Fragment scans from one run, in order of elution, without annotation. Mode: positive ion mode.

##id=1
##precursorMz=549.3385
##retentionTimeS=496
* 137.058 -> 22
* 165.053 -> 56
* 183.070 -> 29
* 185.078 -> 14
* 248.128 -> 23
* 317.174 -> 15
* 376.186 -> 37
* 377.191 -> 35
* 437.229 -> 21
* 489.313 -> 25
* 491.335 -> 14
* 546.377 -> 22
* 547.373 -> 22
* 549.339 -> 100

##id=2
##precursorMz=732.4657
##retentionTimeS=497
* 184.073 -> 20
* 260.170 -> 12
* 288.162 -> 7
* 306.168 -> 32
* 307.166 -> 5
* 324.180 -> 7
* 500.296 -> 9
* 560.306 -> 8
* 561.332 -> 6
* 620.344 -> 9
* 672.442 -> 17
* 673.456 -> 11
* 674.439 -> 4
* 732.469 -> 100

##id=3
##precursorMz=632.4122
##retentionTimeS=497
* 160.104 -> 26
* 161.129 -> 30
* 237.148 -> 28
* 248.125 -> 88
* 249.125 -> 38
* 266.138 -> 70
* 293.169 -> 100
* 355.071 -> 29
* 379.217 -> 32
* 461.257 -> 30
* 477.311 -> 51
* 478.316 -> 48
* 491.348 -> 31
* 520.297 -> 25

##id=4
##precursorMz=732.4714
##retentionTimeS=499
* 184.075 -> 23
* 230.146 -> 9
* 243.137 -> 7
* 249.106 -> 19
* 260.160 -> 16
* 304.151 -> 13
* 306.170 -> 34
* 500.298 -> 9
* 560.391 -> 9
* 561.319 -> 9
* 621.353 -> 9
* 672.444 -> 27
* 673.450 -> 10
* 732.463 -> 100

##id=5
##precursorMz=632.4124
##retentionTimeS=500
* 161.133 -> 30
* 169.054 -> 19
* 181.048 -> 15
* 228.110 -> 16
* 248.129 -> 85
* 249.129 -> 18
* 266.135 -> 46
* 284.144 -> 15
* 293.172 -> 64
* 305.171 -> 18
* 477.311 -> 36
* 490.317 -> 16
* 630.389 -> 17
* 632.410 -> 100

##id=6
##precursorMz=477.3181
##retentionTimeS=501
* 153.053 -> 53
* 155.016 -> 12
* 162.903 -> 19
* 171.068 -> 10
* 179.122 -> 17
* 189.159 -> 15
* 207.096 -> 16
* 253.069 -> 27
* 293.182 -> 17
* 365.196 -> 42
* 366.200 -> 10
* 415.245 -> 13
* 475.310 -> 30
* 477.315 -> 100

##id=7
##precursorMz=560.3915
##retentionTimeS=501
* 177.091 -> 27
* 179.070 -> 22
* 197.080 -> 38
* 206.116 -> 21
* 236.127 -> 15
* 305.171 -> 17
* 334.121 -> 15
* 336.153 -> 10
* 386.229 -> 16
* 446.251 -> 77
* 447.257 -> 29
* 448.267 -> 35
* 558.376 -> 100
* 560.399 -> 84

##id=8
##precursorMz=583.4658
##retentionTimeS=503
* 135.120 -> 15
* 137.101 -> 18
* 159.078 -> 16
* 190.902 -> 14
* 226.908 -> 17
* 252.145 -> 15
* 254.134 -> 24
* 284.784 -> 17
* 289.218 -> 13
* 309.963 -> 15
* 310.303 -> 14
* 368.214 -> 14
* 474.285 -> 16
* 558.022 -> 100

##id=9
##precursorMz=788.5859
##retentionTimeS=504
* 138.092 -> 17
* 182.120 -> 5
* 184.072 -> 100
* 185.074 -> 18
* 257.228 -> 6
* 272.231 -> 5
* 275.238 -> 8
* 290.246 -> 19
* 291.238 -> 6
* 292.263 -> 7
* 300.286 -> 12
* 308.257 -> 7
* 603.530 -> 7
* 604.528 -> 5

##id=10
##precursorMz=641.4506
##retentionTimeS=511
* 111.077 -> 7
* 171.068 -> 9
* 193.083 -> 8
* 228.171 -> 7
* 235.133 -> 12
* 263.130 -> 6
* 308.206 -> 7
* 317.187 -> 10
* 335.194 -> 10
* 340.346 -> 7
* 388.249 -> 7
* 417.289 -> 8
* 477.320 -> 100
* 478.320 -> 28

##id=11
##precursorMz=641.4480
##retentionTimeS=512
* 110.059 -> 9
* 233.075 -> 11
* 249.075 -> 15
* 263.123 -> 14
* 271.186 -> 11
* 289.205 -> 9
* 318.206 -> 15
* 335.203 -> 9
* 365.202 -> 15
* 388.244 -> 9
* 477.319 -> 100
* 478.323 -> 43
* 579.361 -> 11
* 641.447 -> 9

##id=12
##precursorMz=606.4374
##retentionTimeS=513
* 190.123 -> 15
* 217.119 -> 22
* 235.133 -> 30
* 258.149 -> 28
* 276.159 -> 100
* 277.161 -> 18
* 322.162 -> 38
* 323.169 -> 15
* 336.181 -> 20
* 337.180 -> 15
* 364.173 -> 25
* 434.290 -> 41
* 435.291 -> 16
* 606.432 -> 40

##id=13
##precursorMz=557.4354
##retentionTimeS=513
* 153.058 -> 20
* 177.051 -> 14
* 221.078 -> 19
* 235.119 -> 15
* 239.056 -> 27
* 269.141 -> 15
* 282.041 -> 19
* 289.193 -> 16
* 308.295 -> 17
* 391.275 -> 14
* 448.251 -> 27
* 498.356 -> 32
* 554.869 -> 19
* 557.438 -> 100

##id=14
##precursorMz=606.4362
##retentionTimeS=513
* 149.095 -> 18
* 190.123 -> 18
* 217.122 -> 38
* 235.134 -> 15
* 258.147 -> 48
* 276.159 -> 100
* 277.164 -> 19
* 294.170 -> 14
* 322.167 -> 38
* 323.171 -> 15
* 336.181 -> 62
* 337.185 -> 19
* 434.288 -> 39
* 606.438 -> 51

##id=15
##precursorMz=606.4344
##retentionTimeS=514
* 189.127 -> 11
* 190.123 -> 20
* 217.121 -> 50
* 230.151 -> 11
* 235.134 -> 32
* 258.148 -> 65
* 276.158 -> 100
* 277.164 -> 20
* 304.154 -> 14
* 322.163 -> 60
* 336.179 -> 36
* 337.184 -> 10
* 434.291 -> 55
* 606.433 -> 27

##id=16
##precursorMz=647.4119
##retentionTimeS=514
* 235.131 -> 71
* 236.133 -> 32
* 263.123 -> 41
* 264.134 -> 24
* 281.139 -> 29
* 282.141 -> 18
* 306.132 -> 22
* 475.271 -> 31
* 554.291 -> 18
* 575.497 -> 17
* 587.390 -> 22
* 644.504 -> 17
* 645.490 -> 95
* 647.416 -> 100

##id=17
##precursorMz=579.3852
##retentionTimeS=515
* 95.088 -> 11
* 97.103 -> 9
* 135.115 -> 8
* 191.176 -> 6
* 219.040 -> 8
* 325.276 -> 7
* 414.273 -> 13
* 465.245 -> 21
* 467.256 -> 13
* 524.337 -> 7
* 577.379 -> 30
* 577.514 -> 8
* 577.546 -> 8
* 579.388 -> 100

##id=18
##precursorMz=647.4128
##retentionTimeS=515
* 97.029 -> 14
* 137.063 -> 11
* 235.130 -> 22
* 244.125 -> 9
* 264.129 -> 17
* 281.136 -> 26
* 299.150 -> 9
* 475.276 -> 20
* 476.274 -> 11
* 535.233 -> 9
* 535.285 -> 29
* 587.395 -> 20
* 645.486 -> 44
* 647.412 -> 100

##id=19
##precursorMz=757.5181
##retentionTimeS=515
* 95.084 -> 6
* 97.073 -> 3
* 116.986 -> 2
* 125.000 -> 3
* 184.028 -> 3
* 184.073 -> 100
* 185.082 -> 4
* 350.268 -> 2
* 383.129 -> 3
* 575.508 -> 8
* 594.567 -> 3
* 617.618 -> 3
* 754.528 -> 3
* 757.515 -> 55

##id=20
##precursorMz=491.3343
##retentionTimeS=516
* 140.081 -> 20
* 154.104 -> 14
* 155.096 -> 15
* 179.108 -> 13
* 250.115 -> 14
* 266.076 -> 15
* 267.082 -> 17
* 362.794 -> 14
* 377.155 -> 14
* 378.182 -> 21
* 379.219 -> 26
* 379.796 -> 14
* 380.204 -> 16
* 491.330 -> 100

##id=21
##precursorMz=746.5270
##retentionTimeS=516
* 117.085 -> 10
* 175.122 -> 10
* 184.071 -> 27
* 233.173 -> 9
* 244.166 -> 11
* 447.290 -> 10
* 563.373 -> 10
* 601.517 -> 18
* 602.532 -> 24
* 603.534 -> 100
* 604.540 -> 49
* 605.549 -> 25
* 621.432 -> 9
* 679.454 -> 9

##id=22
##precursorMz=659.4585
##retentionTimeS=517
* 195.106 -> 11
* 223.142 -> 12
* 234.110 -> 10
* 239.091 -> 14
* 269.149 -> 13
* 333.138 -> 17
* 334.131 -> 12
* 381.270 -> 10
* 465.329 -> 10
* 487.311 -> 12
* 577.463 -> 12
* 599.436 -> 47
* 657.447 -> 21
* 659.462 -> 100

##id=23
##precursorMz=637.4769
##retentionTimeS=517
* 223.144 -> 100
* 224.152 -> 20
* 269.149 -> 86
* 353.203 -> 34
* 363.255 -> 42
* 381.269 -> 51
* 423.287 -> 74
* 441.294 -> 32
* 465.338 -> 32
* 466.338 -> 20
* 525.353 -> 20
* 553.424 -> 40
* 577.471 -> 22
* 637.479 -> 23

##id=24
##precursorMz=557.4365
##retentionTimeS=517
* 123.088 -> 3
* 167.070 -> 5
* 172.092 -> 3
* 177.053 -> 3
* 179.032 -> 3
* 193.049 -> 5
* 196.066 -> 3
* 221.044 -> 5
* 222.053 -> 3
* 230.039 -> 3
* 237.113 -> 5
* 239.042 -> 4
* 334.159 -> 3
* 557.438 -> 100

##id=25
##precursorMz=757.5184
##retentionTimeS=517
* 184.074 -> 100
* 185.080 -> 9
* 295.108 -> 4
* 313.276 -> 4
* 338.129 -> 4
* 447.296 -> 4
* 503.975 -> 5
* 575.509 -> 15
* 576.512 -> 6
* 577.530 -> 4
* 617.543 -> 4
* 697.520 -> 5
* 755.542 -> 6
* 757.520 -> 51

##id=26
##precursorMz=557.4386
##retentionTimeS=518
* 109.098 -> 9
* 133.101 -> 11
* 148.112 -> 12
* 151.073 -> 9
* 165.056 -> 8
* 177.084 -> 8
* 236.131 -> 8
* 248.103 -> 10
* 331.164 -> 10
* 394.347 -> 11
* 417.302 -> 11
* 512.148 -> 9
* 555.407 -> 9
* 557.441 -> 100

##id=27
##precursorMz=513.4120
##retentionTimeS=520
* 124.084 -> 13
* 149.096 -> 8
* 220.066 -> 6
* 244.137 -> 9
* 373.147 -> 8
* 401.373 -> 10
* 423.473 -> 6
* 471.344 -> 6
* 509.534 -> 6
* 511.282 -> 5
* 511.342 -> 6
* 513.411 -> 100

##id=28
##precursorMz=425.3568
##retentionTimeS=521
* 121.101 -> 4
* 167.988 -> 6
* 179.080 -> 5
* 182.889 -> 6
* 231.209 -> 6
* 276.146 -> 6
* 286.068 -> 3
* 421.199 -> 3
* 423.124 -> 3
* 425.356 -> 100

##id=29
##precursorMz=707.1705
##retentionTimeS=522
* 149.045 -> 10
* 184.071 -> 26
* 224.060 -> 11
* 225.051 -> 9
* 243.136 -> 8
* 282.057 -> 10
* 299.072 -> 8
* 343.013 -> 13
* 355.064 -> 12
* 357.066 -> 8
* 360.029 -> 13
* 563.503 -> 7
* 705.451 -> 13
* 707.163 -> 100

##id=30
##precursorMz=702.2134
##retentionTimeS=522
* 184.071 -> 92
* 223.059 -> 40
* 225.036 -> 20
* 226.045 -> 19
* 266.994 -> 24
* 281.049 -> 39
* 299.057 -> 38
* 341.017 -> 23
* 355.066 -> 100
* 356.067 -> 33
* 359.027 -> 24
* 371.099 -> 22
* 372.091 -> 18
* 563.497 -> 21

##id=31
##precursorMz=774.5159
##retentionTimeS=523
* 184.074 -> 47
* 185.073 -> 5
* 240.153 -> 5
* 249.121 -> 5
* 255.082 -> 5
* 277.214 -> 5
* 279.244 -> 6
* 334.168 -> 25
* 366.246 -> 5
* 378.142 -> 5
* 662.390 -> 6
* 714.499 -> 12
* 715.487 -> 5
* 774.512 -> 100

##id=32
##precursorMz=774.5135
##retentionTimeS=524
* 184.075 -> 41
* 260.165 -> 8
* 306.179 -> 5
* 334.168 -> 26
* 350.172 -> 5
* 352.175 -> 5
* 387.219 -> 7
* 447.289 -> 5
* 662.380 -> 6
* 714.438 -> 6
* 714.506 -> 15
* 715.487 -> 7
* 772.528 -> 6
* 774.518 -> 100

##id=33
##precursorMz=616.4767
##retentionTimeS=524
* 159.987 -> 90
* 168.075 -> 83
* 185.087 -> 96
* 194.122 -> 68
* 195.061 -> 72
* 213.075 -> 82
* 231.090 -> 70
* 243.937 -> 64
* 283.151 -> 72
* 283.206 -> 70
* 286.154 -> 69
* 300.212 -> 65
* 345.236 -> 100
* 428.323 -> 72

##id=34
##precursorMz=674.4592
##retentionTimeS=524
* 230.118 -> 18
* 249.105 -> 19
* 293.168 -> 18
* 294.135 -> 31
* 295.143 -> 23
* 335.220 -> 47
* 336.218 -> 21
* 391.275 -> 38
* 421.250 -> 20
* 421.281 -> 31
* 422.264 -> 26
* 575.488 -> 24
* 672.452 -> 25
* 674.461 -> 100

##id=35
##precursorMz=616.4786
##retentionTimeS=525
* 150.093 -> 17
* 150.108 -> 21
* 177.087 -> 100
* 185.085 -> 16
* 193.121 -> 27
* 214.073 -> 16
* 246.936 -> 21
* 286.183 -> 35
* 309.216 -> 31
* 327.210 -> 16
* 337.224 -> 18
* 345.209 -> 43
* 477.976 -> 24
* 616.485 -> 19

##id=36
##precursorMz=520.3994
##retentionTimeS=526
* 149.097 -> 6
* 190.124 -> 9
* 191.105 -> 25
* 192.107 -> 7
* 208.137 -> 7
* 209.119 -> 7
* 232.132 -> 8
* 250.145 -> 100
* 251.148 -> 18
* 278.139 -> 18
* 279.140 -> 5
* 296.150 -> 32
* 408.272 -> 8
* 520.399 -> 41

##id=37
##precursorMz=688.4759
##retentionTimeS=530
* 216.138 -> 3
* 244.132 -> 4
* 251.093 -> 7
* 262.147 -> 5
* 290.137 -> 5
* 308.147 -> 15
* 516.333 -> 15
* 572.394 -> 3
* 576.349 -> 10
* 628.454 -> 21
* 629.455 -> 7
* 632.453 -> 4
* 686.455 -> 10
* 688.473 -> 100

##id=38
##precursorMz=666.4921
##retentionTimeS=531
* 216.142 -> 41
* 217.116 -> 10
* 234.147 -> 24
* 244.141 -> 38
* 262.145 -> 78
* 263.124 -> 16
* 266.140 -> 18
* 272.126 -> 14
* 280.156 -> 38
* 288.121 -> 23
* 290.142 -> 57
* 306.131 -> 15
* 308.148 -> 100
* 309.146 -> 24

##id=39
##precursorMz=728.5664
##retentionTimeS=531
* 174.135 -> 14
* 184.074 -> 40
* 185.078 -> 14
* 200.093 -> 14
* 259.241 -> 14
* 276.225 -> 14
* 276.273 -> 100
* 277.276 -> 23
* 309.136 -> 15
* 323.182 -> 13
* 530.506 -> 17
* 589.517 -> 19
* 590.524 -> 16
* 618.407 -> 16

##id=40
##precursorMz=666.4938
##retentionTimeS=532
* 189.128 -> 9
* 216.137 -> 10
* 234.146 -> 34
* 244.136 -> 31
* 262.142 -> 24
* 263.145 -> 12
* 272.126 -> 11
* 280.151 -> 19
* 288.121 -> 11
* 290.137 -> 38
* 306.132 -> 18
* 308.150 -> 100
* 309.149 -> 12
* 622.031 -> 16

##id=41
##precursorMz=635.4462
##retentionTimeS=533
* 135.080 -> 12
* 338.685 -> 11
* 358.235 -> 11
* 391.169 -> 9
* 397.177 -> 9
* 409.117 -> 10
* 409.183 -> 23
* 505.308 -> 13
* 521.305 -> 44
* 522.309 -> 14
* 523.333 -> 23
* 633.364 -> 12
* 633.434 -> 100
* 635.453 -> 97

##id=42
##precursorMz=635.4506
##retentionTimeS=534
* 246.147 -> 8
* 279.185 -> 8
* 409.173 -> 8
* 447.300 -> 9
* 464.307 -> 7
* 469.206 -> 9
* 503.269 -> 8
* 521.319 -> 12
* 522.319 -> 13
* 523.320 -> 20
* 524.338 -> 17
* 633.370 -> 11
* 633.433 -> 54
* 635.446 -> 100

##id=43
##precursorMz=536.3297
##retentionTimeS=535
* 208.094 -> 8
* 209.140 -> 8
* 253.044 -> 57
* 277.142 -> 9
* 282.285 -> 33
* 309.106 -> 25
* 318.790 -> 19
* 336.799 -> 11
* 363.176 -> 10
* 363.790 -> 10
* 365.170 -> 100
* 366.173 -> 31
* 497.275 -> 26
* 518.495 -> 8

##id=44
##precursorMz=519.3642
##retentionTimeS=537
* 189.139 -> 8
* 204.143 -> 10
* 219.176 -> 12
* 250.178 -> 9
* 252.064 -> 9
* 308.127 -> 9
* 309.102 -> 7
* 349.258 -> 8
* 351.171 -> 8
* 365.161 -> 13
* 389.261 -> 8
* 407.245 -> 20
* 408.243 -> 11
* 519.364 -> 100

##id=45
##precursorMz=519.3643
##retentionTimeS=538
* 189.160 -> 11
* 226.184 -> 10
* 250.151 -> 9
* 251.047 -> 11
* 252.049 -> 13
* 253.100 -> 17
* 353.215 -> 14
* 363.119 -> 11
* 407.244 -> 39
* 408.247 -> 12
* 415.030 -> 10
* 442.802 -> 9
* 517.358 -> 10
* 519.366 -> 100

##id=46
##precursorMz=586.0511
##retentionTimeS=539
* 130.089 -> 24
* 163.075 -> 16
* 212.104 -> 15
* 265.129 -> 16
* 353.020 -> 18
* 414.273 -> 21
* 421.078 -> 17
* 455.998 -> 19
* 475.999 -> 22
* 526.388 -> 17
* 558.017 -> 100
* 559.020 -> 42
* 568.482 -> 15
* 584.273 -> 23

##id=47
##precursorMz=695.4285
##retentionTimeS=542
* 119.089 -> 7
* 120.966 -> 9
* 232.128 -> 7
* 265.051 -> 8
* 281.261 -> 7
* 298.277 -> 16
* 320.113 -> 7
* 322.129 -> 7
* 632.463 -> 7
* 678.640 -> 17
* 692.476 -> 10
* 693.363 -> 7
* 693.438 -> 7
* 695.427 -> 100

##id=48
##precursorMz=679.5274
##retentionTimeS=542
* 279.132 -> 27
* 297.144 -> 11
* 353.200 -> 11
* 391.260 -> 100
* 392.257 -> 27
* 409.267 -> 26
* 437.335 -> 15
* 465.331 -> 20
* 483.335 -> 16
* 521.396 -> 15
* 522.403 -> 17
* 595.462 -> 35
* 596.460 -> 14
* 679.527 -> 31

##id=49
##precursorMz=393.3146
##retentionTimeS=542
* 97.100 -> 22
* 118.955 -> 32
* 134.098 -> 46
* 149.021 -> 18
* 163.142 -> 26
* 199.142 -> 29
* 224.162 -> 25
* 241.156 -> 50
* 251.161 -> 29
* 253.158 -> 21
* 268.173 -> 100
* 270.186 -> 34
* 306.241 -> 29
* 393.309 -> 61

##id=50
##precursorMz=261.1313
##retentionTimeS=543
* 133.073 -> 5
* 147.113 -> 10
* 154.025 -> 8
* 159.090 -> 8
* 168.857 -> 6
* 207.129 -> 10
* 221.134 -> 11
* 258.128 -> 6
* 261.129 -> 100

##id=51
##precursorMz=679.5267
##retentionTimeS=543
* 251.140 -> 8
* 270.283 -> 7
* 279.132 -> 18
* 335.197 -> 13
* 391.260 -> 100
* 393.266 -> 15
* 409.266 -> 27
* 465.334 -> 12
* 509.360 -> 8
* 521.392 -> 20
* 522.395 -> 19
* 567.408 -> 8
* 595.464 -> 19
* 679.529 -> 8

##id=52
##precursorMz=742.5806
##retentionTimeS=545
* 149.044 -> 23
* 167.056 -> 23
* 239.094 -> 35
* 262.254 -> 21
* 276.266 -> 36
* 281.053 -> 60
* 282.051 -> 22
* 299.061 -> 100
* 300.059 -> 22
* 326.970 -> 25
* 341.015 -> 39
* 359.024 -> 28
* 415.035 -> 25
* 603.540 -> 17

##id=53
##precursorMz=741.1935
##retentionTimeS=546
* 147.066 -> 19
* 149.043 -> 24
* 167.053 -> 22
* 225.042 -> 15
* 239.092 -> 27
* 262.250 -> 24
* 281.051 -> 47
* 285.009 -> 21
* 299.062 -> 100
* 300.064 -> 31
* 341.021 -> 41
* 344.976 -> 21
* 359.029 -> 44
* 415.029 -> 19

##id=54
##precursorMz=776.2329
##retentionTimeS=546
* 223.063 -> 45
* 225.046 -> 20
* 266.997 -> 21
* 281.053 -> 16
* 285.007 -> 15
* 297.078 -> 15
* 299.064 -> 45
* 300.065 -> 20
* 305.145 -> 30
* 355.070 -> 100
* 356.074 -> 35
* 359.025 -> 17
* 360.029 -> 27
* 371.101 -> 15

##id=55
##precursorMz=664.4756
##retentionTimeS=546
* 191.184 -> 7
* 260.121 -> 16
* 295.125 -> 11
* 334.200 -> 19
* 380.206 -> 16
* 440.224 -> 21
* 492.339 -> 17
* 508.354 -> 8
* 510.334 -> 10
* 552.352 -> 29
* 553.361 -> 16
* 554.357 -> 9
* 622.029 -> 13
* 664.476 -> 100

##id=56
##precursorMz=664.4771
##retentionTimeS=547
* 116.075 -> 9
* 175.137 -> 9
* 217.141 -> 9
* 234.155 -> 19
* 260.128 -> 11
* 334.197 -> 14
* 440.228 -> 29
* 492.314 -> 11
* 492.335 -> 14
* 552.358 -> 30
* 553.361 -> 20
* 622.025 -> 24
* 661.469 -> 22
* 664.480 -> 100

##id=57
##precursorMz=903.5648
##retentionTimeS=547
* 342.172 -> 25
* 388.193 -> 24
* 406.188 -> 36
* 537.254 -> 22
* 538.246 -> 36
* 539.262 -> 20
* 565.228 -> 25
* 566.248 -> 30
* 607.246 -> 38
* 625.267 -> 100
* 626.270 -> 59
* 843.543 -> 23
* 900.589 -> 36
* 901.587 -> 22

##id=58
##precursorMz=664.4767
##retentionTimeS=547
* 216.136 -> 9
* 260.125 -> 10
* 278.139 -> 13
* 306.123 -> 9
* 334.207 -> 12
* 346.269 -> 9
* 372.253 -> 8
* 380.209 -> 12
* 440.227 -> 15
* 492.338 -> 24
* 508.362 -> 8
* 552.352 -> 61
* 622.458 -> 13
* 664.476 -> 100

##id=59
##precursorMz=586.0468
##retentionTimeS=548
* 103.006 -> 18
* 120.998 -> 14
* 177.084 -> 13
* 180.093 -> 14
* 209.131 -> 12
* 223.094 -> 10
* 439.422 -> 10
* 473.344 -> 11
* 476.007 -> 13
* 495.980 -> 14
* 540.000 -> 13
* 558.020 -> 100
* 559.018 -> 13
* 586.054 -> 29

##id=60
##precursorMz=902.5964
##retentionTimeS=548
* 367.177 -> 8
* 406.187 -> 14
* 503.237 -> 8
* 538.254 -> 15
* 565.244 -> 24
* 624.240 -> 14
* 625.268 -> 41
* 626.280 -> 15
* 842.590 -> 13
* 885.537 -> 13
* 887.556 -> 8
* 899.555 -> 7
* 900.597 -> 12
* 902.593 -> 100

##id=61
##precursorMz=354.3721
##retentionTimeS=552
* 200.129 -> 11
* 270.067 -> 6
* 294.168 -> 9
* 354.375 -> 100

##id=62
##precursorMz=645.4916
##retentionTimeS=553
* 177.061 -> 4
* 177.088 -> 100
* 178.088 -> 3
* 193.120 -> 35
* 265.183 -> 10
* 266.180 -> 5
* 286.143 -> 5
* 309.205 -> 15
* 310.206 -> 4
* 337.231 -> 20
* 338.236 -> 3
* 378.229 -> 6
* 406.231 -> 4
* 469.349 -> 7

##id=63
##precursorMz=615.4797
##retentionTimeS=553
* 169.047 -> 7
* 169.088 -> 3
* 177.087 -> 100
* 178.086 -> 9
* 193.119 -> 32
* 194.121 -> 5
* 223.058 -> 7
* 241.070 -> 3
* 265.171 -> 4
* 309.204 -> 18
* 337.232 -> 22
* 338.242 -> 4
* 469.347 -> 8
* 497.380 -> 3

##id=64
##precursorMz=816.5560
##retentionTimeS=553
* 169.045 -> 6
* 180.143 -> 5
* 283.112 -> 5
* 293.173 -> 17
* 344.151 -> 9
* 362.145 -> 9
* 550.413 -> 7
* 756.540 -> 14
* 757.544 -> 9
* 759.567 -> 5
* 814.540 -> 38
* 814.635 -> 7
* 815.037 -> 13
* 816.561 -> 100

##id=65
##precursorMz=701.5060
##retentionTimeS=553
* 109.095 -> 8
* 155.064 -> 10
* 176.021 -> 9
* 184.065 -> 11
* 195.104 -> 11
* 230.075 -> 8
* 241.246 -> 8
* 267.088 -> 13
* 279.139 -> 9
* 358.073 -> 8
* 487.310 -> 13
* 644.357 -> 12
* 699.450 -> 12
* 701.511 -> 100

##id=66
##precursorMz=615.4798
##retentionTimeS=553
* 151.074 -> 9
* 169.051 -> 8
* 177.087 -> 100
* 178.090 -> 8
* 193.118 -> 47
* 194.120 -> 5
* 195.063 -> 16
* 197.078 -> 7
* 213.074 -> 6
* 223.058 -> 13
* 241.073 -> 11
* 309.202 -> 15
* 337.234 -> 21
* 469.349 -> 12

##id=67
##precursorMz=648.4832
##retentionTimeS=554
* 177.088 -> 100
* 178.089 -> 22
* 190.123 -> 61
* 193.122 -> 20
* 217.122 -> 15
* 226.123 -> 18
* 265.177 -> 36
* 286.143 -> 61
* 287.143 -> 14
* 304.151 -> 31
* 360.213 -> 27
* 378.227 -> 48
* 406.224 -> 24
* 648.488 -> 18

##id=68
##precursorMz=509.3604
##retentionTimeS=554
* 224.131 -> 13
* 251.236 -> 11
* 285.092 -> 24
* 285.146 -> 12
* 313.162 -> 13
* 324.205 -> 19
* 329.169 -> 12
* 331.142 -> 12
* 397.237 -> 53
* 398.019 -> 11
* 398.247 -> 27
* 405.828 -> 15
* 507.338 -> 13
* 509.362 -> 100

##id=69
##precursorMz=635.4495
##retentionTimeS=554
* 216.144 -> 4
* 251.118 -> 3
* 282.193 -> 3
* 324.104 -> 3
* 409.181 -> 6
* 411.194 -> 3
* 450.230 -> 3
* 521.308 -> 13
* 522.311 -> 6
* 523.324 -> 13
* 524.324 -> 7
* 579.374 -> 4
* 633.433 -> 46
* 635.448 -> 100

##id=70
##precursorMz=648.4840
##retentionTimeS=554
* 177.085 -> 29
* 190.123 -> 35
* 191.124 -> 13
* 226.121 -> 13
* 245.112 -> 20
* 286.142 -> 100
* 304.155 -> 38
* 309.207 -> 20
* 322.164 -> 23
* 333.225 -> 16
* 378.227 -> 24
* 406.221 -> 61
* 434.292 -> 19
* 648.478 -> 27

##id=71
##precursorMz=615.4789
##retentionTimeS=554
* 151.077 -> 14
* 169.048 -> 51
* 169.086 -> 15
* 177.087 -> 100
* 193.118 -> 47
* 195.063 -> 28
* 196.074 -> 12
* 197.079 -> 25
* 221.045 -> 24
* 223.063 -> 18
* 241.067 -> 33
* 309.202 -> 15
* 337.238 -> 20
* 469.349 -> 14

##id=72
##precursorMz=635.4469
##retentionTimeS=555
* 107.087 -> 5
* 147.118 -> 3
* 208.101 -> 3
* 282.050 -> 3
* 450.279 -> 4
* 465.247 -> 3
* 521.317 -> 12
* 522.313 -> 5
* 523.318 -> 15
* 524.320 -> 6
* 578.387 -> 3
* 579.423 -> 3
* 633.433 -> 49
* 635.448 -> 100

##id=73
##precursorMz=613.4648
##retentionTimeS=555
* 125.025 -> 17
* 167.073 -> 17
* 169.050 -> 26
* 177.091 -> 25
* 179.034 -> 20
* 193.121 -> 20
* 195.066 -> 85
* 197.080 -> 31
* 213.073 -> 19
* 221.045 -> 100
* 223.058 -> 64
* 239.053 -> 26
* 241.071 -> 91
* 337.234 -> 21

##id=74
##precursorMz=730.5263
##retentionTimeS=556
* 155.073 -> 6
* 183.061 -> 7
* 183.083 -> 6
* 184.069 -> 14
* 210.080 -> 7
* 239.086 -> 8
* 312.209 -> 7
* 320.148 -> 6
* 337.266 -> 7
* 340.213 -> 8
* 616.375 -> 6
* 618.393 -> 9
* 728.507 -> 14
* 730.525 -> 100

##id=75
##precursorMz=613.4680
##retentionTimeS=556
* 123.042 -> 15
* 151.070 -> 14
* 169.049 -> 22
* 177.090 -> 20
* 179.034 -> 12
* 193.116 -> 21
* 195.062 -> 16
* 211.059 -> 13
* 213.082 -> 11
* 221.044 -> 100
* 223.062 -> 33
* 239.053 -> 42
* 241.071 -> 43
* 337.236 -> 11

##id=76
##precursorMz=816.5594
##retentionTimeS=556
* 143.090 -> 15
* 146.102 -> 15
* 195.116 -> 22
* 280.178 -> 16
* 293.169 -> 20
* 303.119 -> 15
* 333.904 -> 14
* 345.172 -> 14
* 362.162 -> 23
* 635.430 -> 14
* 756.535 -> 15
* 791.541 -> 16
* 814.541 -> 38
* 816.564 -> 100

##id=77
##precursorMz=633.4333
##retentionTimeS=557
* 150.059 -> 3
* 151.066 -> 3
* 169.033 -> 3
* 194.165 -> 3
* 240.070 -> 4
* 391.276 -> 3
* 409.181 -> 8
* 410.188 -> 5
* 465.250 -> 4
* 466.242 -> 4
* 521.312 -> 34
* 522.314 -> 5
* 523.313 -> 12
* 633.433 -> 100

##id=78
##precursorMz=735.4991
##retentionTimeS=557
* 184.071 -> 15
* 185.132 -> 11
* 193.081 -> 21
* 221.078 -> 24
* 239.091 -> 55
* 240.092 -> 12
* 257.104 -> 35
* 576.399 -> 13
* 623.379 -> 14
* 673.459 -> 11
* 732.513 -> 12
* 733.486 -> 54
* 733.975 -> 12
* 735.507 -> 100

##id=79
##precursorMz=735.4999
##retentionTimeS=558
* 184.072 -> 24
* 193.086 -> 28
* 209.124 -> 13
* 239.091 -> 100
* 257.105 -> 18
* 276.272 -> 24
* 281.107 -> 11
* 563.351 -> 29
* 623.392 -> 12
* 675.475 -> 21
* 676.493 -> 13
* 731.529 -> 14
* 733.481 -> 48
* 735.497 -> 92

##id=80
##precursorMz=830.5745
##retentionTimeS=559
* 205.127 -> 10
* 277.100 -> 6
* 279.123 -> 5
* 334.161 -> 18
* 339.122 -> 6
* 350.158 -> 6
* 378.201 -> 5
* 658.440 -> 6
* 768.552 -> 5
* 770.563 -> 15
* 771.564 -> 9
* 828.138 -> 6
* 828.562 -> 24
* 830.577 -> 100

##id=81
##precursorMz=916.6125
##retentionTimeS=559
* 270.175 -> 6
* 314.176 -> 9
* 332.189 -> 10
* 347.281 -> 6
* 348.188 -> 6
* 360.186 -> 9
* 365.122 -> 6
* 378.184 -> 7
* 661.409 -> 7
* 779.573 -> 10
* 856.592 -> 8
* 857.567 -> 10
* 914.600 -> 13
* 916.611 -> 100

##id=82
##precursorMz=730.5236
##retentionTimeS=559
* 95.104 -> 13
* 100.085 -> 13
* 184.075 -> 17
* 193.077 -> 12
* 251.136 -> 10
* 294.138 -> 14
* 391.277 -> 12
* 477.323 -> 18
* 589.520 -> 18
* 590.514 -> 16
* 618.393 -> 21
* 674.460 -> 12
* 728.508 -> 43
* 730.520 -> 100

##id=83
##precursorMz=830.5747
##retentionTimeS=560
* 153.135 -> 5
* 252.120 -> 5
* 286.148 -> 5
* 288.161 -> 6
* 334.168 -> 11
* 350.159 -> 6
* 353.179 -> 6
* 659.443 -> 5
* 718.464 -> 5
* 768.539 -> 6
* 770.535 -> 10
* 771.562 -> 7
* 828.562 -> 24
* 830.575 -> 100

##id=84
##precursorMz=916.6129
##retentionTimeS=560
* 293.126 -> 7
* 314.182 -> 11
* 326.770 -> 8
* 332.189 -> 12
* 360.176 -> 7
* 361.187 -> 8
* 511.126 -> 10
* 745.434 -> 7
* 747.488 -> 10
* 855.608 -> 11
* 856.612 -> 14
* 913.622 -> 7
* 914.597 -> 9
* 916.621 -> 100

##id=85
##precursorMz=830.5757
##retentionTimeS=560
* 131.111 -> 5
* 288.161 -> 8
* 295.112 -> 5
* 306.173 -> 6
* 334.165 -> 11
* 335.170 -> 4
* 658.435 -> 7
* 718.477 -> 8
* 719.483 -> 4
* 770.571 -> 13
* 771.559 -> 10
* 772.567 -> 6
* 828.554 -> 13
* 830.581 -> 100

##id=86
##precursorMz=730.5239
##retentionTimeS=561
* 153.053 -> 14
* 184.070 -> 19
* 193.093 -> 13
* 239.091 -> 32
* 294.133 -> 60
* 391.286 -> 61
* 392.286 -> 17
* 417.296 -> 14
* 477.321 -> 29
* 478.331 -> 22
* 589.523 -> 27
* 618.388 -> 15
* 728.495 -> 17
* 730.525 -> 100

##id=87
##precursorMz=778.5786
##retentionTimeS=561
* 116.091 -> 13
* 184.075 -> 22
* 184.121 -> 12
* 195.133 -> 13
* 201.074 -> 15
* 321.179 -> 12
* 371.096 -> 13
* 504.263 -> 15
* 605.354 -> 12
* 676.991 -> 11
* 717.533 -> 14
* 775.535 -> 12
* 776.546 -> 16
* 778.582 -> 100

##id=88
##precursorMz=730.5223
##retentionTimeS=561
* 184.071 -> 40
* 253.107 -> 14
* 279.159 -> 15
* 294.136 -> 21
* 312.150 -> 12
* 391.279 -> 91
* 392.284 -> 27
* 477.319 -> 27
* 478.317 -> 15
* 589.520 -> 12
* 591.537 -> 12
* 728.456 -> 13
* 728.510 -> 15
* 730.522 -> 100

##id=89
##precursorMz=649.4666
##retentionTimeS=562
* 107.085 -> 3
* 139.071 -> 4
* 195.063 -> 4
* 213.074 -> 14
* 294.131 -> 3
* 304.159 -> 4
* 535.323 -> 10
* 536.326 -> 5
* 537.276 -> 5
* 537.340 -> 23
* 538.338 -> 9
* 589.439 -> 4
* 647.441 -> 22
* 649.462 -> 100

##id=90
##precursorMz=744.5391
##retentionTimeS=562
* 118.122 -> 10
* 184.070 -> 16
* 195.004 -> 10
* 306.168 -> 12
* 324.218 -> 10
* 326.967 -> 12
* 506.353 -> 10
* 537.415 -> 11
* 605.545 -> 10
* 632.418 -> 18
* 633.414 -> 10
* 684.522 -> 16
* 742.516 -> 25
* 744.534 -> 100

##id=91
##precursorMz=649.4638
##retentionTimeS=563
* 183.063 -> 11
* 190.121 -> 9
* 213.076 -> 12
* 214.077 -> 10
* 276.159 -> 6
* 286.145 -> 8
* 294.128 -> 9
* 304.147 -> 10
* 477.319 -> 11
* 535.338 -> 6
* 537.332 -> 11
* 538.320 -> 6
* 647.447 -> 21
* 649.466 -> 100

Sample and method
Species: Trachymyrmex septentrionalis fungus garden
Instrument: maXis
Study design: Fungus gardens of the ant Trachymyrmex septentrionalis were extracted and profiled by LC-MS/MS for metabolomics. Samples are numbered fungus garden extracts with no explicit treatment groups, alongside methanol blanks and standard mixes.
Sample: material: fungus garden; method: C18 UHPLC, maXis Q-TOF ESI; extract: DCM:MeOH 2:1
Title: 20180213 NSF FGA metadata MassIVE
MassIVE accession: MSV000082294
